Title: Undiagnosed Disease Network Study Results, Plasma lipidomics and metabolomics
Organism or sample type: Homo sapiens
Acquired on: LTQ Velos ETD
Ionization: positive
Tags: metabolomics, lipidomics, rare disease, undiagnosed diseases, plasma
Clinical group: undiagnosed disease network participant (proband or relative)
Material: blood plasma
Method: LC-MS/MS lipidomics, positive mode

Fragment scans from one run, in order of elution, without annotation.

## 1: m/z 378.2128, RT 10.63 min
big peaks | 360.2547; 361.2270; 99.1187; 157.0819; 248.2601; 115.0583; 113.1188; 101.1063; 318.2950; 155.1625

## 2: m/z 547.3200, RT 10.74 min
big peaks | 529.5044; 530.3964; 528.8386; 487.3705; 417.3049
mid-size peaks | 459.4224; 503.2740; 489.3078; 512.3920; 511.4479

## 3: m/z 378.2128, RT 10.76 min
big peaks | 360.2773; 361.2539; 99.0369; 157.1316; 114.9633; 248.1043; 123.1209; 141.1055; 97.1301; 317.9521

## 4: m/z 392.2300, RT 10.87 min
big peaks | 375.2438; 374.2732; 280.1600; 113.0916; 149.0124; 357.2104; 279.1913; 99.0540; 150.0750; 97.1227

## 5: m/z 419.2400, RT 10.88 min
big peaks | 360.8395
small peaks | 123.0803; 335.8355; 401.3154; 123.1175; 359.8270; 121.1019; 109.1011; 149.0241; 97.0650

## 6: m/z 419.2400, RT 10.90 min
big peaks | 401.3168; 402.2328; 363.1401
mid-size peaks | 359.2430; 383.4085; 373.3835; 361.1924; 384.3072; 331.3484; 375.2455

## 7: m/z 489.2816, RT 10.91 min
big peaks | 489.2875; 471.2808; 480.7376
mid-size peaks | 472.2460; 429.1620; 401.1519; 470.5662; 377.0183; 443.3954; 453.2884

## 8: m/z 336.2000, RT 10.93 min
big peaks | 318.2270; 319.2499
mid-size peaks | 276.2771; 123.1474; 301.1613; 222.2437; 131.0181; 300.3314; 248.1878; 269.2174

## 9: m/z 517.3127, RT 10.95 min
big peaks | 499.3387; 500.3498; 457.2674; 459.1271
mid-size peaks | 387.2536; 481.4490; 311.2108; 482.2762; 255.1896; 327.2017

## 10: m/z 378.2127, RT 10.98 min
big peaks | 360.1925; 361.1934; 99.1014; 115.1492; 96.9859; 101.0569; 123.0508; 248.1624; 113.0798; 157.0946

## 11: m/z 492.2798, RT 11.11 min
big peaks | 474.3585; 475.2162; 362.2268; 432.2341; 457.1884
mid-size peaks | 473.4139; 434.2315; 156.9999; 123.1185; 447.4133

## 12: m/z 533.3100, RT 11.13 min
big peaks | 515.4282; 524.7812; 516.2808; 473.2715; 497.3766; 475.3621
mid-size peaks | 403.3132; 445.3369; 498.2874; 343.1798

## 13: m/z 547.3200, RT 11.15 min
big peaks | 529.4760; 530.4353
mid-size peaks | 417.3204; 528.6052; 487.4176; 489.4386; 459.3354; 511.3801; 512.2953; 501.5534

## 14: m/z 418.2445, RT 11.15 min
big peaks | 360.8397
mid-size peaks | 123.0807; 193.0818; 240.0821; 150.9443; 401.3074; 284.2177; 372.3999; 152.8056; 190.9377

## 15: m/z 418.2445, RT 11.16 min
big peaks | 401.3715; 402.2748; 359.2354; 195.1973
mid-size peaks | 331.4019; 363.3006; 383.2786; 361.1457; 293.2486; 373.3711

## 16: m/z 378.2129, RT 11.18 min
big peaks | 378.2131; 361.2265; 360.2490; 99.0476; 97.0211; 157.1672
mid-size peaks | 123.0603; 113.0078; 111.0701; 115.0978

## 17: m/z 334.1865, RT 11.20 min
big peaks | 317.1356; 316.2498; 171.1382; 99.1268; 101.1096; 97.0988; 169.1539; 115.1442
mid-size peaks | 109.0800; 274.1969

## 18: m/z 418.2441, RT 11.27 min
big peaks | 359.4238; 401.2722; 402.1768
mid-size peaks | 378.3699; 377.3730; 383.3587; 331.2879; 361.3215; 363.1520; 195.0977

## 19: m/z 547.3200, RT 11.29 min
big peaks | 529.4383; 530.3683; 487.1806; 489.3376; 459.3220; 417.2498; 528.5159
mid-size peaks | 512.4420; 503.3803; 415.2358

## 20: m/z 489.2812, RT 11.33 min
big peaks | 471.4238; 472.3384; 401.3047; 377.0778; 470.6509; 480.8788; 429.1839; 317.1166
mid-size peaks | 431.1953; 359.3395

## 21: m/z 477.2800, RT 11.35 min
big peaks | 477.2807; 459.3018
mid-size peaks | 460.2187; 417.3012; 436.3914; 458.4492; 419.2434; 347.2708; 389.2596; 418.4672

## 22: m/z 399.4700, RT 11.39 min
big peaks | 199.0732; 299.1623
mid-size peaks | 101.0959; 143.0105; 123.0419; 267.1209; 181.0839; 381.3159
small peaks | 98.9839; 209.0792

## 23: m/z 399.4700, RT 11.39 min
big peaks | 299.1510
mid-size peaks | 199.0503; 381.2474; 311.2229
small peaks | 339.1783; 353.2359; 267.1825; 269.1068; 300.2124; 255.2339

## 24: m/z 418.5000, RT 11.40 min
big peaks | 401.2093; 376.4593; 400.3352; 377.4463; 383.3190
mid-size peaks | 341.2243; 180.1216; 357.4133; 386.2696; 360.3466

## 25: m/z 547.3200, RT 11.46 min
big peaks | 529.4861; 530.3350; 487.2142; 489.4068; 417.2113; 528.6434
mid-size peaks | 459.4084; 512.3185; 503.3988; 473.2518

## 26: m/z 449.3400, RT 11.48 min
big peaks | 123.0801; 97.0647; 95.0853; 113.0600; 361.3090; 99.9344; 375.2520; 222.1487; 115.0748; 171.1491

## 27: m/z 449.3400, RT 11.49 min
big peaks | 431.2592; 389.2473; 361.1608; 432.2398
mid-size peaks | 375.2227; 335.0728; 403.2367; 349.2404; 414.1833; 413.1897

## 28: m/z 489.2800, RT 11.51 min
big peaks | 471.3020; 377.1246; 472.3286; 317.0829; 480.8470; 429.1875
mid-size peaks | 401.3628; 359.2455; 431.2678; 453.5275

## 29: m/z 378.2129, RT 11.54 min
big peaks | 360.2166; 361.1438; 97.1032; 99.0782; 248.1772; 156.9501; 113.0496; 115.0655; 141.0545; 343.2024

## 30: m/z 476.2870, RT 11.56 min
big peaks | 459.3449; 460.3513; 417.1859; 445.4508
mid-size peaks | 419.1519; 389.2232; 458.6714; 441.4097; 442.2538; 347.1915

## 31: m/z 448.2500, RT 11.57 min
big peaks | 431.2529; 430.3802; 413.2995; 169.0355; 318.2321
mid-size peaks | 115.1278; 290.1860; 123.0237; 99.0502; 371.2549

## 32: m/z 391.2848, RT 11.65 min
big peaks | 148.9727; 280.1052; 150.0493; 279.1569; 113.0581; 375.1322; 167.0535; 374.2803
mid-size peaks | 114.1063; 262.1602

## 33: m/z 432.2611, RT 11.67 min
big peaks | 415.3654; 416.2388
mid-size peaks | 373.1523; 414.6766; 134.0649; 320.9319; 389.3065; 398.3341; 375.2832; 123.1190

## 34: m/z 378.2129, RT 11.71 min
big peaks | 361.2478; 360.1376; 99.0750; 115.1308; 157.0369; 123.0028; 97.0925; 248.2283; 113.0125; 141.1315

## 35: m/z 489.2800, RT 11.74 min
big peaks | 471.3897; 377.1137; 317.1985; 472.2930; 480.8340; 429.2817; 401.2351
mid-size peaks | 431.2573; 470.6530; 453.2690

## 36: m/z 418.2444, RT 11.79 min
big peaks | 401.2738; 402.2519; 359.1439
mid-size peaks | 363.1937; 331.1888; 383.3355; 361.2079; 195.2047; 384.3147; 375.3434

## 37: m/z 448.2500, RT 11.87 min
big peaks | 431.1588; 430.3557; 413.0568; 169.0851; 392.0958; 318.2434; 141.1655; 99.1290; 290.1583; 429.3971

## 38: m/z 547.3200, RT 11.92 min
big peaks | 133.0863; 529.5023; 123.0798; 97.0644; 99.0441; 95.0851; 123.1170; 177.1113; 195.1029; 169.9001

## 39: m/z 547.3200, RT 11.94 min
big peaks | 529.4659; 530.3832; 487.2518; 417.3614; 528.6312
mid-size peaks | 489.2725; 459.4629; 512.3339; 511.3606; 473.3349

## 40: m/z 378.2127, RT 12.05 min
big peaks | 378.2090; 361.2640; 360.2362; 115.1031; 99.0880; 157.0745; 96.9764; 113.0819; 123.1277
mid-size peaks | 141.1224

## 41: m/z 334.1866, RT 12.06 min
big peaks | 317.1737; 316.2833; 169.1186; 101.1392; 97.0802; 171.1475; 99.1377
mid-size peaks | 109.0774; 157.1297; 204.1566

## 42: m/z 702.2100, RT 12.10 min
big peaks | 667.1692; 685.5333; 445.0347; 371.0852; 684.4698; 428.9812; 222.9825
mid-size peaks | 297.1486; 683.6072; 571.2976

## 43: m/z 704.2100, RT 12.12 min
big peaks | 686.5541; 669.3262; 687.5291; 447.1027; 685.6506; 445.1452; 668.3290; 643.4462; 644.4127
mid-size peaks | 373.0768

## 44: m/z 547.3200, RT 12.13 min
big peaks | 133.0864; 547.3188; 123.0806; 529.5007; 97.0652; 101.0601; 123.1175; 113.0592; 123.0417; 269.1351

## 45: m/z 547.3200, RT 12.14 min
big peaks | 529.5052; 530.3960; 528.7711; 487.3555; 417.3213; 489.2581
mid-size peaks | 511.3716; 459.4179; 512.5810; 503.2978

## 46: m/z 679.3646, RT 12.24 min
big peaks | 662.4790; 661.4873; 619.6441; 435.3726; 549.3431; 644.5007; 491.2246; 591.4951; 565.4179; 479.3395

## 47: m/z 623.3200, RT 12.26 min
big peaks | 623.3177; 434.1583; 433.1548
mid-size peaks | 435.1610; 147.1172; 244.9980; 378.0957
small peaks | 377.0919; 148.1205; 296.1140

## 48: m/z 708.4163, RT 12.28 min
big peaks | 621.4094; 648.4498; 690.4173; 691.4413
mid-size peaks | 663.5470; 587.6185; 578.3017; 662.3918; 471.3503; 623.2333

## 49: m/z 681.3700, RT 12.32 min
big peaks | 622.3929; 621.3834
mid-size peaks | 663.4676; 501.4932; 551.3737; 437.3501; 639.5549; 623.2733; 525.2418; 518.6598

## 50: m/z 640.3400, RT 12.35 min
big peaks | 623.4214; 622.4907
mid-size peaks | 434.1669; 584.3906; 433.2229; 580.0587; 583.5735
small peaks | 582.3771; 283.2478; 510.2670

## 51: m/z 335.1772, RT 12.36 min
big peaks | 279.1251; 243.1855; 271.2217
mid-size peaks | 223.0675; 277.1731; 317.3064; 281.1035; 213.1880; 215.1472; 204.8799

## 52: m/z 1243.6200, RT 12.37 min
big peaks | 622.3445; 623.4174; 621.4024
small peaks | 510.3071; 509.2186; 567.3257; 1168.0088; 1115.5674; 971.0801; 1145.3931

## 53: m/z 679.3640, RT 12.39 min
big peaks | 661.6229; 670.6542; 620.6694; 619.4965; 559.3899; 407.3859; 563.4236; 397.1603
mid-size peaks | 446.8986; 193.1211

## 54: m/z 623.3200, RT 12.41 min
big peaks | 623.3175; 434.1578; 433.1545
mid-size peaks | 435.1605
small peaks | 147.1172; 244.9980; 378.0963; 377.0920; 148.1204; 296.1139

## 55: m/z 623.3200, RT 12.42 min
big peaks | 623.3157; 567.2526; 566.3475; 511.2003
mid-size peaks | 510.1992; 336.2135; 272.2060; 337.2796; 434.1863; 335.1622

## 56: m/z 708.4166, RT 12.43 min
big peaks | 690.3617; 621.4674; 691.6348; 648.3762; 691.0250; 518.5143; 578.3583
mid-size peaks | 673.4900; 664.3916; 319.2792

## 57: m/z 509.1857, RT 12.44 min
big peaks | 453.1055
mid-size peaks | 223.0256; 279.0836
small peaks | 397.0125; 454.1290; 297.1966; 241.1199; 491.3917

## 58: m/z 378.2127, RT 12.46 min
big peaks | 360.2087; 361.1585; 99.0507; 115.0134; 157.0477; 97.1357; 113.0155; 248.2558; 123.0858; 318.0222

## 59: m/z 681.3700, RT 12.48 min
big peaks | 621.3165; 663.4257; 673.0153; 622.3347; 551.2736; 623.3421; 262.2471; 500.5758; 437.2307; 501.5217

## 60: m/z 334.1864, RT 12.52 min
big peaks | 317.1663; 316.2405; 169.0382; 299.1824; 115.1023
mid-size peaks | 113.0452; 101.1400; 109.1127; 99.1257; 292.2127

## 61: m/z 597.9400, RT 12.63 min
big peaks | 581.3834; 580.4289; 537.7105; 467.2552; 579.2731
mid-size peaks | 539.3771; 521.3199; 253.2092; 509.4113; 468.2091

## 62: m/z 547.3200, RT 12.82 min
big peaks | 529.4869; 530.3605; 487.2391
mid-size peaks | 417.2603; 528.5707; 489.2667; 511.4076; 538.6630; 459.3149; 503.3317

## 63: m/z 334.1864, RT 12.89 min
big peaks | 317.1710; 316.2579; 169.1011; 99.0685; 101.0995; 171.1290; 113.1513; 97.0963; 115.0451
mid-size peaks | 167.1648

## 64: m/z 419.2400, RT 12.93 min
big peaks | 419.2409; 401.1693; 127.0541; 275.0427
mid-size peaks | 402.1718; 293.2078; 363.2616; 361.1485; 359.1846; 85.0779

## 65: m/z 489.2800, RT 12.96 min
big peaks | 471.3321; 433.2442; 472.2921; 480.7425; 377.2496; 431.2643
mid-size peaks | 429.1357; 317.1934; 401.1837; 359.2765

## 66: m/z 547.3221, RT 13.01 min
big peaks | 529.4323; 530.4354; 487.2754
mid-size peaks | 528.5344; 417.2717; 503.2787; 489.3673; 501.5379; 511.1997; 459.4090

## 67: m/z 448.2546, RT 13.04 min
big peaks | 431.2313; 430.4168; 318.2508; 169.0771; 141.0794; 413.1830
mid-size peaks | 290.2183; 99.0655; 289.1357; 123.1040

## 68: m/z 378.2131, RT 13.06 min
big peaks | 378.2076; 361.1587; 360.1668; 115.0490; 97.0750; 99.0368
mid-size peaks | 113.0505; 157.1336; 248.1153; 101.0001

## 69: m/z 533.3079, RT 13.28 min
big peaks | 515.3112; 524.8011; 473.2494; 516.3313; 475.1185
mid-size peaks | 403.3507; 474.0147; 445.3972; 498.3612; 415.8147

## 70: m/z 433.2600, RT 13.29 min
big peaks | 415.3281; 416.2442; 373.2136
mid-size peaks | 414.6767; 375.2513; 397.3255; 387.3719; 320.9547; 275.1902; 398.2174

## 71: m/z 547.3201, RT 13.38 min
big peaks | 529.4453; 530.3469; 487.4103; 417.3076
mid-size peaks | 528.7065; 511.2970; 512.3061; 489.4297; 459.4138; 485.4047

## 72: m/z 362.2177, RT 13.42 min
big peaks | 345.1210; 344.2664; 99.0553
mid-size peaks | 113.0047; 157.0360; 302.1732; 327.2563; 114.9851; 123.0672; 181.1876

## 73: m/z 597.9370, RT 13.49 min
big peaks | 123.0414; 181.0835; 195.1015; 209.0793; 137.0573; 237.1103; 267.1204; 353.1541; 317.1778; 193.0838

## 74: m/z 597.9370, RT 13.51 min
big peaks | 581.4124; 580.4111; 538.1103; 579.3853; 467.3049
mid-size peaks | 537.3558; 313.2873; 563.3660; 237.1121; 353.1790

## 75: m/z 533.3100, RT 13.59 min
big peaks | 515.3994; 524.8655; 473.3793; 516.3351; 475.0626; 403.1772
mid-size peaks | 497.4185; 498.3557; 514.5790; 445.2319

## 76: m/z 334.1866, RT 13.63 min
big peaks | 317.1237; 316.1919; 169.1838; 97.0645; 171.1596; 115.1416; 149.0222; 298.9601; 157.1181; 101.1159

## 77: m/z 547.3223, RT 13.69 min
big peaks | 529.4930; 530.3804; 417.3540
mid-size peaks | 487.2335; 528.4922; 489.3992; 459.2361; 512.4128; 473.3951; 538.9133

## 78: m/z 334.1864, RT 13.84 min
big peaks | 317.2399; 316.2141; 171.1027; 97.1202; 169.1398; 113.1241; 98.9863; 157.0445
mid-size peaks | 167.0953; 115.0262

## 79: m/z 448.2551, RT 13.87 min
big peaks | 431.2369; 430.3666; 318.1674; 141.1406; 413.2702; 289.0866; 169.1425
mid-size peaks | 290.2411; 157.0691; 99.0676

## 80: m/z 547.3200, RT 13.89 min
big peaks | 529.2175; 530.2571; 417.3088
mid-size peaks | 487.3234; 512.3550; 503.2727; 489.3144; 538.6902; 459.2859; 511.5567

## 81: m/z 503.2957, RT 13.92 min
big peaks | 485.2435; 486.3012; 281.0942; 373.1334; 264.3095; 443.2711; 415.2285
mid-size peaks | 459.4438; 467.4094; 299.1013

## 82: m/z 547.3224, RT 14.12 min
big peaks | 529.4487; 530.3212; 417.2045; 487.2440; 489.2809; 528.6995
mid-size peaks | 511.2875; 512.2187; 459.2883; 471.2511

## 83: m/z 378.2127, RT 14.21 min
big peaks | 360.2450; 361.2286; 99.0850; 97.0834; 157.0816; 248.1369; 123.1380; 115.1482; 113.1436
mid-size peaks | 343.2996

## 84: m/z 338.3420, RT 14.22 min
big peaks | 321.3194; 303.2882
mid-size peaks | 226.2115
small peaks | 268.2164; 212.1684; 320.2722; 282.3460; 184.2053; 198.2149; 149.0974

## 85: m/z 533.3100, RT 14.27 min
big peaks | 515.2828; 524.7791; 473.2173; 516.2894; 403.2301; 475.2721
mid-size peaks | 445.2488; 525.4889; 489.2098; 459.3503

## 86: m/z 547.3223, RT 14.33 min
big peaks | 529.5688; 530.5366; 528.9132; 417.3560; 487.4320
mid-size peaks | 489.2679; 512.3343; 459.3031; 305.1859; 538.5394

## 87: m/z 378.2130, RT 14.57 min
big peaks | 360.3272; 361.2339; 99.1113; 248.1038; 157.1400; 111.1526; 115.1501; 101.0396; 113.0903; 97.1149

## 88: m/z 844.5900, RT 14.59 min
big peaks | 826.5471; 827.5067; 784.5794; 724.5894; 714.5054; 785.4296; 809.6807; 720.7043; 624.5034; 570.2404

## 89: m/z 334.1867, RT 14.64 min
big peaks | 317.0834; 171.1501; 101.0518; 316.0908; 97.0638; 169.1033; 115.1019; 157.1286
mid-size peaks | 215.1262; 99.0873

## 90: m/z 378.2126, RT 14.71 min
big peaks | 360.3041; 361.2330; 248.1933; 99.0591; 97.1338; 115.0925; 157.1310; 101.1379; 343.1772; 318.1364

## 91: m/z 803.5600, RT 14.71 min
big peaks | 219.1746; 220.1781; 184.0738
mid-size peaks | 221.1802; 185.0773; 195.1006; 137.0578; 120.8829; 92.0592; 237.1072

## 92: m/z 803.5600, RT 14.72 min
big peaks | 219.1350; 220.1209; 786.5422; 785.8412; 221.1248
mid-size peaks | 730.4902; 784.6843; 673.3463; 729.5779; 203.1022

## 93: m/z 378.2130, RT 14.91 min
big peaks | 360.2909; 361.1685; 113.1117; 99.1376; 248.2200; 157.1381; 343.1930; 115.1085; 141.0475; 122.9678

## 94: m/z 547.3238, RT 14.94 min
big peaks | 529.4042; 530.3328; 528.6082; 417.3043
mid-size peaks | 487.3087; 459.3311; 489.2608; 538.5388; 485.3969; 511.3340

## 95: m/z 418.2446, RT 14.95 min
big peaks | 360.8394; 149.0236
mid-size peaks | 335.8308
small peaks | 123.0805; 179.1695; 228.2714; 401.3085; 213.1155; 390.9735; 244.7461

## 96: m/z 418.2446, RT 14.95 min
big peaks | 401.2635; 275.0697; 127.1099; 402.2709; 148.9570; 363.2777; 293.1201
mid-size peaks | 359.1137; 361.1643; 383.1674

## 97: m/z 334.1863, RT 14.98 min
big peaks | 317.1422; 316.2421; 113.1419; 97.0749; 169.1735; 299.1928; 115.1356; 171.0864
mid-size peaks | 149.1275; 109.1496

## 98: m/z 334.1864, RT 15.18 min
big peaks | 317.1488; 316.2143; 101.0535; 169.0728; 171.1425
mid-size peaks | 274.2643; 109.1479; 157.0669; 113.1177; 299.2355

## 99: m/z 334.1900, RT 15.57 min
big peaks | 317.1626; 316.3121; 97.0885; 101.0783; 115.0599; 169.1745; 299.1913; 171.1320; 99.1124
mid-size peaks | 215.1190

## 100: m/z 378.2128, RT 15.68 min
big peaks | 361.2446; 360.2426; 99.1043; 97.0901; 115.0730; 157.1931; 141.0982; 113.1426; 111.1277; 248.2295

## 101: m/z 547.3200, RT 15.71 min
big peaks | 529.4525; 530.3590; 528.6160; 417.2425; 487.2807
mid-size peaks | 489.4023; 459.3781; 511.4630; 538.7974; 345.1201

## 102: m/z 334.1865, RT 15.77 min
big peaks | 317.2707; 316.2988; 171.1180; 101.1347; 113.0463; 97.1265; 299.1366; 157.1437; 115.1095; 274.3008

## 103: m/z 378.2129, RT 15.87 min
big peaks | 360.2341; 361.1791; 157.0520; 99.1094; 97.0522; 111.0816; 318.2726; 113.0973; 343.1861; 248.2150

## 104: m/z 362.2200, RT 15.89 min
big peaks | 345.2669; 344.2739
mid-size peaks | 99.0535; 113.0327; 101.0151; 327.2452; 157.1609; 97.1215; 115.1244; 132.1308

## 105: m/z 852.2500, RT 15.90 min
big peaks | 283.0190; 570.5468
mid-size peaks | 355.0692; 117.9235; 565.2116; 733.5988; 114.0242; 132.1242; 414.3986
small peaks | 240.8856

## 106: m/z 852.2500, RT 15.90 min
big peaks | 817.1655
mid-size peaks | 283.0642; 355.1027; 816.0411; 357.0734; 356.1956; 579.2164; 505.1762; 373.0452; 445.0659

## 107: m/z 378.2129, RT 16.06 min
big peaks | 360.3100; 361.1829; 157.1562; 97.1095; 248.1640; 123.1659; 115.1281; 111.1382; 113.0918; 141.1621

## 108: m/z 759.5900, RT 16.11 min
big peaks | 741.5370; 701.5434; 700.5249; 742.5651; 699.5449; 629.3927; 504.1295; 281.0890; 503.2960; 573.2471

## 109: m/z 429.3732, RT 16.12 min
big peaks | 165.0614; 411.3468; 401.3339
mid-size peaks | 205.1135; 163.1531; 219.1369; 341.0146; 191.0649; 175.1147; 303.2310

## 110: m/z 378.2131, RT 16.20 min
big peaks | 361.1889; 360.2421; 99.0415; 113.0038; 141.0912; 115.0328; 97.1345; 157.1257; 111.1115; 248.1066

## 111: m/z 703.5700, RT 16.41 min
big peaks | 184.0488; 185.0604
mid-size peaks | 685.6237; 186.0731
small peaks | 684.6398

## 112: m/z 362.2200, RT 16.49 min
big peaks | 345.1245; 344.2293; 99.0486
mid-size peaks | 113.0360; 157.1190; 327.2657; 123.0768; 302.1397; 303.1960; 95.0961

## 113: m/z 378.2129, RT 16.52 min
big peaks | 360.2239; 361.1490; 157.0628; 115.0927; 99.0514; 248.1646; 141.0380; 113.0468; 101.0735; 318.2397

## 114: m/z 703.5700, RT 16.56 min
big peaks | 184.0675; 185.0270
mid-size peaks | 685.5744; 186.0397
small peaks | 684.6241; 686.4481; 694.6532

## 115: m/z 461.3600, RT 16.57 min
big peaks | 303.2022; 289.2420; 141.1434; 155.1350; 85.0511; 461.3590; 307.1796; 321.2635
mid-size peaks | 443.2737; 445.1552

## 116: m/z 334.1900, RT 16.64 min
big peaks | 317.1677; 101.0366; 171.0786; 113.1265
mid-size peaks | 215.1528; 169.1501; 274.2976; 157.1688; 299.0453; 167.0643

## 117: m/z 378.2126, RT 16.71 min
big peaks | 360.1843; 361.2465; 99.0747; 115.1444; 248.1682; 111.0384; 113.1081; 157.1395; 101.0899; 141.1243

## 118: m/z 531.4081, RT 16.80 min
big peaks | 345.1915; 513.3450; 273.1418; 291.1375
mid-size peaks | 111.0573
small peaks | 167.1134; 185.1572; 97.0631; 125.1255; 514.2967
